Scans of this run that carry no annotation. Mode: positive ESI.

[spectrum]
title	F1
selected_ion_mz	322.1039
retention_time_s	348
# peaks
123.1138|32 159.1151|34 219.1746|218
220.1693|42 259.0970|45 281.0769|999
282.0829|147 299.0865|361 306.0881|86
307.0804|33 322.1045|43

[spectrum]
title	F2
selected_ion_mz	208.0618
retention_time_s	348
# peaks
84.9595|224 85.9630|129 125.0052|104
125.9833|145 143.9939|261 144.0360|124
146.9645|133 162.0049|340 170.0208|158
176.0365|116 183.0751|129 184.0529|137
184.9646|220 185.0466|999 194.0078|158
194.0498|705 197.0111|112 197.0579|286
198.0606|187 199.0661|170 200.0460|162
208.0617|912

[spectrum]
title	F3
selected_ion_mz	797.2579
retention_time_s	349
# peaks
281.0779|999 282.0816|135 299.0894|241
300.0859|49 322.1011|32 539.1667|428
540.1686|90

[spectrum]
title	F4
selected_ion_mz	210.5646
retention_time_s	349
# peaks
150.0160|100 153.0225|82 161.0182|102
165.0777|100 170.9595|85 171.0688|108
176.0404|218 182.2320|108 185.0479|919
186.9601|146 189.0390|85 190.1575|100
193.9428|110 194.0008|82 194.0501|748
197.0562|522 198.0663|87 199.0509|233
200.0451|123 204.9777|138 208.0624|999
209.0614|82

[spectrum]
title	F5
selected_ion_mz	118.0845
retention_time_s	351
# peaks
108.9107|51 118.0869|999

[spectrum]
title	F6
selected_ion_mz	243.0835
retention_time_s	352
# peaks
85.0630|254 103.9076|153 113.9621|360
115.9961|196 131.9706|206 145.9875|148
147.0437|254 171.0807|211 173.0603|217
175.0399|999 176.0479|206 184.0531|301
187.0383|587 188.0660|159 188.9893|143
189.0524|476 191.0341|137 200.0806|264
201.0489|164 217.0519|148 227.0674|698
241.0794|227

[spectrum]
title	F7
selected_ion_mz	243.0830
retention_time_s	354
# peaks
113.9605|186 116.0072|279 128.9820|186
131.0455|240 131.9665|256 133.0141|201
133.0376|217 150.1373|232 154.9896|449
157.0493|225 159.0381|201 175.0379|999
189.0530|837 189.9684|209 190.0351|232
200.0743|403 203.0717|496 210.0856|217
212.1060|209 215.0709|201 223.0762|287
227.0742|782

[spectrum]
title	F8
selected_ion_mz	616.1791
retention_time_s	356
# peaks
289.9315|16 302.2159|14 323.0478|21
376.1570|17 377.7725|15 413.4233|19
483.1245|40 483.1660|19 484.1287|27
497.1416|69 498.1494|170 499.1484|63
504.7508|17 522.8582|15 555.1711|22
557.1604|326 558.1682|146 559.1791|34
594.6339|19 614.1464|26 614.1887|93
616.1793|999

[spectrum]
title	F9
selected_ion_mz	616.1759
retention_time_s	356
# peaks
427.8528|14 470.1237|15 470.4699|20
485.1326|14 495.9262|16 497.1389|58
497.8286|14 498.1496|192 499.1509|81
500.1717|15 524.7478|14 526.8854|14
544.9705|15 555.1631|29 556.1603|24
557.1628|342 558.1666|126 559.1724|39
574.9750|14 596.3713|16 614.1829|149
616.1758|999

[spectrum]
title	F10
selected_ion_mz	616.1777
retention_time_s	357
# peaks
298.1020|14 338.9839|11 388.9036|12
399.8743|11 424.8083|11 468.1036|11
483.1171|21 485.1188|13 497.1393|69
498.1491|189 499.1487|60 500.1668|16
555.1730|20 556.1654|21 557.1650|315
558.1696|119 559.1710|33 579.3013|11
586.8417|12 607.2811|12 614.1804|54
616.1754|999

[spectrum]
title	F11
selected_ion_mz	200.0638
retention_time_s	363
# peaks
156.0247|96 156.0662|126 157.0874|169
158.9628|96 162.0441|99 167.0032|105
168.0399|265 171.0460|178 176.0399|999
176.1992|105 176.9856|102 177.0294|90
177.0498|358 179.2247|96 180.9459|123
181.0714|165 185.0441|680 186.0552|99
190.0457|325 194.0544|229 194.9868|105
197.0555|232

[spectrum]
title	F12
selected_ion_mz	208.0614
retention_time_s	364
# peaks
84.9592|72 102.9714|68 124.0378|68
126.1132|68 128.0632|68 157.0515|70
162.0078|108 167.0343|201 172.9729|68
176.0397|988 176.2274|68 177.2036|63
183.0787|63 184.9683|95 185.0162|101
185.0472|999 194.0453|220 197.0600|70
198.0628|76 199.0515|112 205.0538|101
208.0615|291

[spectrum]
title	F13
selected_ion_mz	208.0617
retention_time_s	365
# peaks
113.0376|56 124.0212|49 125.9878|141
129.0750|64 155.0992|71 162.0095|128
165.0282|58 167.0349|408 174.0375|64
176.0394|999 177.0488|53 179.1356|64
180.0186|55 185.0441|643 185.1290|47
186.0274|88 194.0221|68 194.0532|94
199.0551|107 205.0502|47 206.0602|53
208.0586|348

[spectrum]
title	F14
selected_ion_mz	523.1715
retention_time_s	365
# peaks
259.0969|114 260.0991|107 261.1020|88
265.0818|999 266.0857|143 267.0980|33
281.0761|234 282.0813|51 287.0730|46
288.0818|54 290.0749|30 296.0816|111
299.0891|107 333.0625|54 401.1118|79
408.1291|43 410.1266|46 416.1248|81
521.1559|69 521.6473|41

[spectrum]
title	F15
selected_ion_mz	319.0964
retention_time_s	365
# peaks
176.0410|62 198.0707|38 205.0407|49
217.0487|76 229.0479|39 241.0829|72
243.0642|69 259.0946|320 260.1001|66
272.0524|32 278.0660|103 281.0797|240
287.0755|302 296.0801|707 297.0833|50
298.0802|39 299.0882|43 305.0846|999
306.0856|41 308.0923|38 315.0507|80
317.0914|61

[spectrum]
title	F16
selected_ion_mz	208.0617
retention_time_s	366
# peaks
84.9579|124 112.9975|69 126.0010|76
128.9503|65 143.9941|69 144.0272|63
149.0188|93 155.0840|65 162.0140|91
165.0303|76 167.0364|249 172.0232|82
176.0397|999 177.0122|85 185.0455|730
185.0985|69 194.0221|69 194.0512|254
198.0701|95 199.0716|106 204.9643|65
205.0457|72

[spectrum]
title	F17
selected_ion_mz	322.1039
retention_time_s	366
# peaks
281.0402|45 281.0775|999 282.0786|116
290.0769|48 297.0846|62 299.0880|191
300.0926|74 306.0903|55

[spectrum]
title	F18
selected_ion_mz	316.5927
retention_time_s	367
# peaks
149.0583|154 201.0568|83 205.0492|108
216.0387|79 217.0465|118 241.0808|102
243.0614|93 258.0510|75 258.0712|145
259.0948|420 278.0719|250 286.0703|295
287.0751|619 288.0786|77 290.0644|83
296.0431|74 296.0814|999 296.2836|66
303.0740|77 303.0837|96 305.0836|983
315.0512|151

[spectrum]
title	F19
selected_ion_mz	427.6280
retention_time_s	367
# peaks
168.0993|65 226.0416|75 244.0725|95
259.0944|197 278.0696|240 281.0567|76
287.0745|376 288.0728|133 296.0801|835
297.0800|68 316.0533|65 333.0632|304
361.0607|220 362.0652|57 379.0679|218
380.0776|63 407.1112|149 416.1172|999
417.1193|139 417.8133|71 425.1251|622
426.1256|70

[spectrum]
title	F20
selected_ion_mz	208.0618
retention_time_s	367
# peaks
83.9732|76 95.9624|79 102.8500|92
105.0323|105 125.9874|111 141.0216|105
143.9935|111 161.9801|124 162.0408|82
167.0373|209 176.0414|974 183.0769|73
184.9702|114 185.0155|89 185.0477|999
186.0329|89 194.0431|254 197.0699|120
199.0544|174 200.0553|127 206.0601|105
208.0610|463

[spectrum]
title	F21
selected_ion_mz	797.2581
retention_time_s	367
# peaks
281.0774|999 282.0802|207 299.0871|353
300.0934|35 539.1675|329 540.1667|97

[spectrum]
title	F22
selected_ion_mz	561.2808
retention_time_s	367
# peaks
81.0290|181 141.0496|38 163.1456|48
203.1811|30 243.1683|218 244.1730|61
259.0952|293 260.0983|52 281.0791|137
299.0894|33 303.1374|33 303.1918|999
304.1522|69 304.1942|223

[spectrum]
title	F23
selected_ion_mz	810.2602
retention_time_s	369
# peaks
207.0658|24 267.0520|41 268.0636|28
292.1036|24 296.0856|27 310.1070|245
311.1085|48 314.1704|21 323.0808|40
324.0840|22 324.1208|69 338.1000|467
339.1002|92 562.1905|42 664.2106|49
688.2051|22 706.2147|138 707.1953|70
724.2293|160 725.2250|61 726.2298|33
810.2567|999

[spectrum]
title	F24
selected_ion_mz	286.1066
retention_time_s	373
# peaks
157.0482|43 179.1413|34 191.1518|34
225.1349|31 227.0123|36 227.0537|50
228.0563|48 229.0907|61 238.0508|50
239.9381|48 243.0813|66 244.0842|60
250.9748|33 255.0472|48 262.9466|64
264.1588|35 266.3186|40 270.0756|224
271.0856|317 273.0944|45 283.0371|40
286.1076|999

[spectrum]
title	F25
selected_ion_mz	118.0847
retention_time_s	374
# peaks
78.9875|92 94.0130|83 98.9483|50
118.0843|999

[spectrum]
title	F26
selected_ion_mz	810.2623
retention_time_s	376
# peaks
207.0661|29 268.0699|25 310.1063|108
311.1110|56 323.0782|50 324.1212|107
325.1280|26 338.1000|239 339.1032|61
340.1148|31 544.1586|24 562.1696|47
563.1763|30 604.1907|29 688.1990|55
706.2147|233 707.2173|101 724.1724|28
724.2220|204 725.2143|83 726.2219|29
810.2589|999

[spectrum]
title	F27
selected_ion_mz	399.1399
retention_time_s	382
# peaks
179.0206|69 213.0539|69 223.1381|94
233.0797|116 267.2945|94 288.9821|75
300.9158|153 300.9718|72 316.9206|75
327.1818|100 329.8849|103 332.8522|69
337.8954|119 346.1039|72 349.0226|110
351.0949|141 353.1699|157 373.9047|88
376.9016|78 380.1726|78 394.0808|75
399.1440|999

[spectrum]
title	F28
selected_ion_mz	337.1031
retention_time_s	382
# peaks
161.1332|69 199.0084|75 228.0722|54
245.8750|57 257.0739|60 257.9203|85
259.0859|66 290.1284|72 290.2075|78
292.0887|69 294.9171|115 295.1246|91
308.8981|78 310.9143|75 312.0401|69
312.8714|100 312.9294|63 329.0635|54
331.2290|97 332.2865|106 335.2298|51
337.1053|999

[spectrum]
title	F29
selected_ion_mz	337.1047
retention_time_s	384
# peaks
80.9470|81 139.0750|61 142.0621|84
163.0002|52 185.0018|93 222.9537|64
254.0837|100 270.9184|110 271.7469|116
274.8776|71 278.1817|74 291.0060|103
296.9110|174 297.2542|77 308.9029|58
315.1209|93 321.3000|55 330.9296|187
331.9373|77 335.1788|71 335.2223|77
337.1045|999

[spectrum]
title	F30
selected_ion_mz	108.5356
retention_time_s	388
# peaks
77.5021|113 87.0031|61 95.0112|95
95.0292|92 98.5107|999 100.2666|40

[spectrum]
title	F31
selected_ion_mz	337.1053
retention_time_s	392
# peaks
96.0892|75 103.0769|95 156.9410|95
179.1374|78 215.9687|99 250.9068|85
272.8876|95 278.0936|95 288.9251|85
289.1625|147 294.9210|82 308.0733|143
308.9034|78 310.9683|89 311.9520|89
317.1760|85 321.2566|95 328.9274|78
330.9443|95 333.0801|106 335.1855|143
337.1041|999

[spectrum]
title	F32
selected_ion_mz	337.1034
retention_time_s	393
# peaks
149.1373|152 175.0337|95 176.0141|123
191.1321|111 195.1432|99 200.1192|99
234.1121|115 243.0163|107 250.9329|90
251.0533|86 251.1161|119 276.8955|103
296.0313|107 299.1620|189 303.0544|107
304.0172|115 305.1947|90 311.0954|90
312.9351|103 320.8959|99 335.2079|140
337.1048|999

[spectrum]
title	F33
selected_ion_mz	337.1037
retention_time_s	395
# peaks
121.0256|67 149.0123|72 190.1673|62
217.1927|64 225.9839|67 229.0890|129
243.0981|72 243.8802|78 248.9439|75
254.9911|115 269.9166|78 273.0034|62
276.2791|81 277.1749|83 308.8950|105
312.9284|83 313.9272|64 320.8839|70
323.9066|94 326.9194|124 328.1754|67
337.1042|999

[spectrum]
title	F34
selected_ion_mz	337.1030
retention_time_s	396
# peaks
133.0638|47 199.1408|76 213.0521|45
229.0586|40 229.0863|90 230.9437|56
242.9202|101 245.1132|87 258.9009|47
289.9800|43 294.9086|52 303.0438|45
306.9847|56 312.0077|40 312.9298|139
318.9354|72 319.1211|43 321.1064|38
327.8683|54 332.8934|38 335.0661|56
337.1059|999

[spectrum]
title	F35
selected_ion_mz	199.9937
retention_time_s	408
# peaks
81.0728|113 107.9920|162 138.0229|103
157.0984|123 158.0021|423 158.9423|69
159.9483|202 167.9724|148 169.1522|221
174.9711|103 175.9704|217 176.0092|79
176.9716|354 177.9795|148 186.0444|138
194.9966|217 199.9935|999

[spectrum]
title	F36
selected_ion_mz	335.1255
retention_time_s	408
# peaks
131.0023|192 160.0643|269 186.0514|211
201.0511|192 211.2301|192 243.0614|183
248.9430|144 256.1579|144 259.0636|163
270.9478|211 276.9006|144 290.9030|154
291.9040|163 295.2134|163 303.9768|240
306.8901|250 310.9106|230 311.1398|298
312.9184|163 318.1269|211 319.0347|250
335.1278|999

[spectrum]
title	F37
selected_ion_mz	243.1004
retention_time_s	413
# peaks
100.9891|90 131.0481|226 147.0383|86
172.0830|113 175.0384|122 175.8977|86
176.9866|122 185.0557|127 189.0476|163
201.0511|149 212.9195|95 215.0737|72
219.0738|140 222.0953|181 228.9309|145
229.0855|258 230.1579|145 230.9194|68
236.9293|95 236.9811|95 243.0980|999

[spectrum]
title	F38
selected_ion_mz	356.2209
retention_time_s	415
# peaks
122.0674|116 135.0416|467 149.0261|93
158.9274|127 194.0824|324 216.9075|127
248.9319|108 260.2858|96 262.9449|135
280.1312|96 280.9388|96 290.8938|154
313.1467|135 319.2489|116 323.9844|131
336.8643|112 341.2468|108 349.0526|293
350.4103|112 354.1337|170 354.1966|120
356.2225|999

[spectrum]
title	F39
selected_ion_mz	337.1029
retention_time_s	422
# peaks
84.9603|48 95.0813|54 99.0797|64
99.9879|76 158.9698|79 224.9024|87
252.0518|56 257.0859|97 269.9139|74
280.1262|54 282.0220|51 283.1417|56
290.8872|71 296.9248|59 297.1054|92
304.9360|64 311.8947|54 314.9366|43
317.9158|76 322.0428|59 335.1223|242
337.1008|999

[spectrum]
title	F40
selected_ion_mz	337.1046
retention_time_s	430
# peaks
152.9323|78 167.1433|67 171.0000|99
188.9858|78 243.1138|96 256.9076|92
267.9137|74 292.9023|177 295.9238|99
296.3653|89 300.8964|110 302.8669|117
303.0313|78 304.0146|131 306.8460|92
311.1534|85 312.9081|96 312.9353|85
313.9086|71 320.1063|81 335.1813|89
337.1026|999

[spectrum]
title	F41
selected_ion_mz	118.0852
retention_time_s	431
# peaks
76.9310|122 118.0846|999

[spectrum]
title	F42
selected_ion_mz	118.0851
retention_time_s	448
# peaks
112.9547|69 118.0850|999

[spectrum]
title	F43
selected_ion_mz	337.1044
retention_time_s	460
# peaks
148.0115|107 193.0728|82 214.9253|68
242.9143|86 259.9429|107 263.1596|79
269.9259|118 270.9069|68 271.0815|118
275.0928|118 275.1969|104 276.8966|72
281.8946|132 283.0431|107 294.9148|82
299.9115|68 308.9119|168 310.9084|90
319.0139|104 332.4005|100 335.2228|86
337.1065|999

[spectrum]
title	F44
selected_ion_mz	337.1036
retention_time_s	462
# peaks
154.9260|58 158.9246|61 212.9141|76
218.1413|58 233.9585|76 247.9603|86
256.9764|76 267.1342|119 278.2903|64
278.9320|70 292.0544|55 299.9016|64
301.1028|110 308.9016|61 321.2884|125
327.3264|79 327.9122|104 329.8911|67
333.9451|82 335.1512|61 335.2102|58
337.1039|999

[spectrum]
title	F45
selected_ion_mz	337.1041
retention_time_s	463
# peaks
202.1399|85 217.9297|178 221.0269|106
245.1091|72 250.9389|59 252.8619|97
272.9008|135 276.9101|80 294.9050|68
304.2837|135 312.9436|80 324.0734|114
330.9227|102 331.2079|85 335.2231|169
337.1012|999

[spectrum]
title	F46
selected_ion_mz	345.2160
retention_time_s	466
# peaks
120.9427|40 120.9653|138 123.0421|53
124.0420|53 163.0774|53 164.0592|35
188.9229|36 229.0910|55 233.0897|108
233.1371|41 240.8673|43 243.1702|136
251.0999|41 283.1549|53 299.8917|30
300.9084|53 312.8290|36 318.8960|40
326.3047|50 332.8202|46 343.2086|41
345.2175|999

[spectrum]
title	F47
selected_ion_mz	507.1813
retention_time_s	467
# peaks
117.9958|35 181.1013|25 190.9574|29
227.1038|29 238.9561|25 243.1134|32
265.0817|234 266.0853|59 313.0868|26
315.7838|25 338.1162|33 357.4028|54
374.0377|32 388.8456|33 391.8101|29
408.9532|35 410.7474|34 461.4982|40
463.9126|29 475.1952|36 481.1829|32
507.1753|999

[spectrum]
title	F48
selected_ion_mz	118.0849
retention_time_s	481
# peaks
117.0685|30 117.9000|44 117.9614|138
118.0461|47 118.0849|999 118.1193|62

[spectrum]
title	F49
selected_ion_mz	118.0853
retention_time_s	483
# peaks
93.1220|95 118.0851|999

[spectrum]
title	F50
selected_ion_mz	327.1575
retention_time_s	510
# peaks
83.0229|118 173.0541|78 176.9328|118
182.0587|63 202.0592|94 213.0519|71
215.9139|86 217.0791|86 228.0815|71
230.9275|67 239.0751|94 250.9432|67
255.0647|71 257.0805|133 268.0693|82
277.0810|82 278.9433|78 282.0896|102
288.9014|90 323.8351|67 327.1610|999

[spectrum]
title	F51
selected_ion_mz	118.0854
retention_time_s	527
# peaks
93.9555|46 118.0857|999

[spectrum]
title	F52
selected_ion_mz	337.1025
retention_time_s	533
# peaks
145.0439|97 170.9550|92 198.9074|164
218.9018|143 220.9191|80 245.8768|147
253.0770|168 259.0862|97 290.7212|76
290.8154|160 290.8993|155 294.9131|97
295.9101|139 297.9127|113 302.7251|109
303.8855|143 308.9108|71 309.1724|97
310.9092|71 330.9189|76 335.1413|92
337.0990|999

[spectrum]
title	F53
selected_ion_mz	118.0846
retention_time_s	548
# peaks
97.0146|101 118.0848|999

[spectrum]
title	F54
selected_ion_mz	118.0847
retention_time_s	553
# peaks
115.9670|55 118.0846|999

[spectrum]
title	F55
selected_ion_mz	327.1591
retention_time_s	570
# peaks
114.9075|100 125.9833|76 165.0779|72
193.2331|92 211.0500|100 212.1111|88
226.0616|96 239.0698|279 241.0500|96
261.8941|88 271.0904|103 281.8739|123
285.1169|151 286.9661|96 292.9264|143
295.1397|107 297.8994|100 308.1448|191
308.8284|100 315.3827|123 325.1753|119
327.1602|999

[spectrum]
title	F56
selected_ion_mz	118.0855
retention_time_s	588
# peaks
111.9516|71 118.0852|999

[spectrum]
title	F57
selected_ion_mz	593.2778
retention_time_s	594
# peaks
147.0966|42 395.3555|37 409.8612|34
445.2022|35 447.2234|44 457.2911|34
459.3619|44 460.2160|37 461.2319|46
502.8249|38 505.2250|115 506.2260|53
518.7643|44 525.3340|38 533.2651|92
534.2542|93 538.8788|34 541.7775|34
544.0770|35 564.2380|45 585.7080|35
593.2736|999

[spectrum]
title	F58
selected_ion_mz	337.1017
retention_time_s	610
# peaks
192.9707|75 210.1071|71 225.8805|87
233.8597|115 242.9179|95 254.9303|99
267.0130|55 279.8842|63 282.9428|75
294.2407|115 308.9047|71 311.8477|67
311.9953|83 313.1984|91 313.8670|75
315.0772|59 331.2166|103 337.1026|999

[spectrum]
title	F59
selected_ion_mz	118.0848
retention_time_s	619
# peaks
94.9386|41 118.0857|999

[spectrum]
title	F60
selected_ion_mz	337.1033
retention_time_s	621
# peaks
88.0396|126 135.0779|131 140.0654|116
150.9769|102 183.0723|121 238.9131|78
243.0488|73 251.1847|78 262.8695|102
270.9175|82 272.8865|78 290.8903|92
299.9068|160 305.3734|179 307.3763|63
308.8360|92 312.1437|121 312.8683|126
329.1999|63 329.9131|107 337.1045|999

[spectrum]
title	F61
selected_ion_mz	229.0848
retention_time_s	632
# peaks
120.9759|20 142.0734|22 145.9515|28
147.0433|20 155.0900|28 161.0583|28
163.9376|51 173.0942|24 175.0368|132
186.0654|26 186.9815|56 187.0691|19
200.0384|21 201.0918|29 204.9681|28
208.0615|20 213.0510|64 214.0459|27
214.0688|41 223.1384|36 225.0086|27
229.0864|999

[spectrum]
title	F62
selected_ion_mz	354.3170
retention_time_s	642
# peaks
99.0608|91 141.1079|95 158.9632|114
175.1240|104 193.1200|118 200.1387|86
207.9022|100 253.8827|132 288.9638|104
308.8913|114 313.2803|59 313.3048|104
314.9513|91 322.8621|77 326.8730|118
331.1660|59 331.3097|377 336.1541|164
336.2567|82 336.9038|91 352.3487|86
354.3163|999

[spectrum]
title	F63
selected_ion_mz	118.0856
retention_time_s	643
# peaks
94.9422|61 118.0860|999

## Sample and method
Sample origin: Citrus sinensis
Mass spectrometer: maXis 4G
Preparation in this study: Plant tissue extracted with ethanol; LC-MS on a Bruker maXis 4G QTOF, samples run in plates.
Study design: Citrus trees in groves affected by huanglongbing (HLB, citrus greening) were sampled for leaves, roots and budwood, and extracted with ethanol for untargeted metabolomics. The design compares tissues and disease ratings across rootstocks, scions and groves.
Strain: Temple
Genotype: rootstock: Cleopatra Mandarin
Hlb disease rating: 3
Material: Roots
Project: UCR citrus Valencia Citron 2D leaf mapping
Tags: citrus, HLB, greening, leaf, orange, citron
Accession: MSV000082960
